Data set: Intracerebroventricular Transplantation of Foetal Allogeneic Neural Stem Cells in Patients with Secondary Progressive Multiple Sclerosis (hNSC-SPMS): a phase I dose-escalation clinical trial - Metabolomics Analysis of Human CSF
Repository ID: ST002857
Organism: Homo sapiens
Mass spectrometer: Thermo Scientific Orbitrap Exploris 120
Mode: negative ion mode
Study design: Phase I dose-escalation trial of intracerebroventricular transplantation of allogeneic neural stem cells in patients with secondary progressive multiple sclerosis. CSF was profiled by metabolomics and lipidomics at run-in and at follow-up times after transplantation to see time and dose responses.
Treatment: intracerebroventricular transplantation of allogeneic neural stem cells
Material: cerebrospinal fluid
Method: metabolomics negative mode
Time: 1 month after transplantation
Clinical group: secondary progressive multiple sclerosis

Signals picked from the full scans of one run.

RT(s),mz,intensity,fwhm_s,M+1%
195,717.105,4.1e5,2,52
195,669.121,3.5e5,2,-
195,509.064,3.4e5,2,45
195,568.089,1.5e5,2,-
195,441.263,8.9e4,4,-
195,793.535,8.8e4,3,-
195,727.074,7.6e4,2,-
195,284.268,6.8e4,8,-
196,705.097,1.6e5,2,50
196,603.086,1.4e5,1,-
196,701.594,1.2e5,3,-
196,597.081,8.6e4,2,-
196,875.494,9.1e4,13,-
196,241.072,8.1e4,2,-
196,132.868,7.9e5,4,-
196,221.121,4.6e5,2,17
196,366.269,4.0e5,2,-
196,368.265,1.8e5,2,-
196,523.134,1.3e5,1,-
196,135.042,8.8e4,2,-
196,811.142,7.9e4,2,-
196,341.174,2.5e5,2,-
196,681.221,8.1e4,1,-
197,214.859,8.1e4,3,-
197,576.107,7.3e4,1,-
197,857.093,8.7e5,2,68
197,821.116,2.9e5,3,84
197,884.112,1.6e5,1,-
197,656.142,1.4e5,2,-
197,745.192,1.3e5,2,-
197,80.002,7.4e4,4,-
198,92.022,5.9e5,1,-
198,92.025,2.2e5,1,-
198,100.934,1.8e5,6,-
198,797.166,1.1e5,1,-
198,134.865,5.9e5,27,-
198,801.107,4.7e5,4,-
198,803.106,1.2e6,3,-
198,750.164,5.4e5,4,-
198,658.097,3.2e5,4,-
198,642.108,2.8e5,2,-
198,959.150,2.3e5,3,-
198,365.164,1.7e5,1,-
198,159.942,1.6e5,8,-
198,317.055,1.5e5,2,-
198,226.062,1.3e5,2,-
198,387.097,1.3e6,2,35
198,159.939,9.3e5,22,-
198,934.128,6.6e5,2,38
198,669.175,5.1e5,2,46
198,93.001,4.3e5,2,-
198,641.107,4.2e5,2,-
198,299.099,3.3e5,1,-
198,359.084,3.0e5,2,-
198,160.937,3.0e5,2,-
198,114.949,2.4e5,3,-
198,277.051,2.3e5,2,-
198,316.057,2.2e5,2,-
198,117.933,1.7e5,2,-
198,285.083,1.4e5,3,-
198,211.046,1.2e5,2,-
199,225.062,1.1e6,2,-
199,74.991,1.1e6,2,-
199,652.160,2.8e5,2,45
199,419.151,1.9e5,2,-
199,103.004,1.9e5,3,-
199,135.971,1.8e5,7,-
199,875.145,1.6e5,2,-
199,727.143,1.3e5,2,-
199,150.009,5.4e5,2,-
199,639.128,5.4e5,5,-
199,275.054,5.2e5,2,-
199,136.863,3.1e5,5,-
199,636.127,1.1e5,2,-
199,118.933,8.4e5,10,-
199,633.075,8.4e5,4,48
199,669.121,7.3e5,3,45
199,956.151,7.0e5,2,62
199,804.106,7.0e5,3,67
199,795.148,6.8e5,2,-
199,796.148,6.7e5,2,66
199,300.044,3.4e5,2,-
199,579.070,2.8e5,4,-
199,759.170,2.1e5,2,-
199,580.070,1.9e5,2,-
199,597.083,1.1e5,3,-
199,126.905,6.2e5,9,-
199,802.109,5.0e5,4,-
199,463.096,4.4e5,2,-
199,640.129,3.7e5,2,55
199,433.066,3.5e5,2,-
199,685.116,3.3e5,3,52
199,523.062,3.0e5,2,-
199,735.144,2.3e5,2,-
199,527.088,2.3e5,2,-
199,751.165,2.0e5,3,-
199,118.016,1.8e5,4,-
199,82.954,1.3e5,2,-
200,117.931,1.7e5,4,-
200,581.140,1.5e6,2,42
200,449.078,9.1e5,2,27
200,301.006,6.2e5,2,-
200,519.103,5.0e5,1,33
200,667.141,2.0e5,2,-
200,625.167,1.2e5,1,-
200,87.009,1.1e5,3,-
200,491.090,4.5e5,2,39
201,365.247,2.6e5,3,-
201,635.073,2.0e5,4,-
201,631.078,1.5e6,4,54
201,365.265,1.0e6,2,24
201,595.103,6.6e5,1,45
201,880.086,1.5e5,1,66
201,93.021,1.3e5,5,-
201,375.294,1.2e6,2,-
201,136.892,1.1e6,2,-
201,135.895,3.7e5,2,-
201,269.249,3.5e5,4,-
201,825.146,3.4e5,1,63
201,824.145,3.3e5,2,-
201,391.306,2.4e5,2,-
201,132.900,2.0e5,1,-
201,326.188,1.7e5,6,-
201,391.315,1.6e5,2,-
201,137.892,1.2e5,1,-
201,659.097,1.1e5,2,-
201,524.112,8.0e4,8,-
201,167.837,7.0e4,4,-
201,512.361,2.1e5,2,-
201,588.341,1.4e5,3,-
201,298.156,6.7e4,5,-
201,241.073,6.7e4,4,-
202,627.557,2.5e5,2,45
202,160.938,2.1e5,2,-
202,443.242,1.6e5,3,-
202,611.384,1.2e5,3,-
202,163.040,9.9e4,3,-
202,535.403,9.6e4,3,-
202,309.174,8.8e4,2,-
202,149.061,8.5e4,3,-
202,171.103,8.0e4,2,-
202,455.231,3.7e5,2,24
202,519.391,2.4e5,5,-
202,467.287,2.2e5,4,-
202,593.373,1.8e5,4,46
202,281.249,1.2e5,4,-
202,639.557,1.1e5,2,-
202,535.412,9.7e4,3,-
202,677.448,8.9e4,2,-
202,819.595,8.4e4,1,-
202,445.239,8.3e4,3,-
202,733.065,7.5e4,3,-
202,778.576,7.1e4,3,-
202,134.047,6.4e4,6,-
202,400.307,1.3e6,2,23
202,283.264,1.2e6,2,20
202,613.541,4.5e5,2,40
202,473.385,3.1e5,3,-
202,533.352,2.8e5,2,39
202,641.573,2.8e5,2,49
202,683.583,2.2e5,1,34
202,477.289,1.8e5,2,-
202,365.164,1.5e5,4,-
202,729.553,1.1e5,2,-
202,420.296,1.1e5,2,-
202,253.217,9.9e4,4,-
202,611.329,9.4e4,1,-
202,732.067,8.0e4,4,-
202,786.672,7.4e4,2,-
202,617.482,1.6e5,3,49
202,874.653,9.6e4,1,-
202,831.693,9.3e4,2,-
202,832.697,9.0e4,2,-
202,785.670,8.7e4,2,-
203,701.594,1.8e5,3,-
203,147.959,1.3e5,20,-
203,700.528,8.0e4,3,-
203,507.369,7.8e4,2,-
203,585.510,7.7e4,1,-
203,873.650,9.8e4,2,-
203,750.544,7.3e4,3,-
203,533.406,1.2e6,5,-
203,822.166,5.3e5,2,61
203,371.066,3.1e5,2,19
203,677.549,2.6e5,3,58
203,314.082,2.1e5,2,-
203,589.336,1.6e5,3,-
203,731.067,1.6e5,2,-
203,655.422,1.2e5,1,-
203,241.039,1.2e5,1,-
203,569.329,1.2e5,2,-
203,449.295,7.4e4,4,-
204,821.116,8.5e5,2,58
204,857.093,5.6e5,2,75
204,587.339,3.7e5,4,-
204,792.532,2.1e5,1,31
204,653.459,1.4e5,4,-
204,884.112,1.4e5,1,71
204,419.151,1.4e5,2,-
204,536.381,1.4e5,4,-
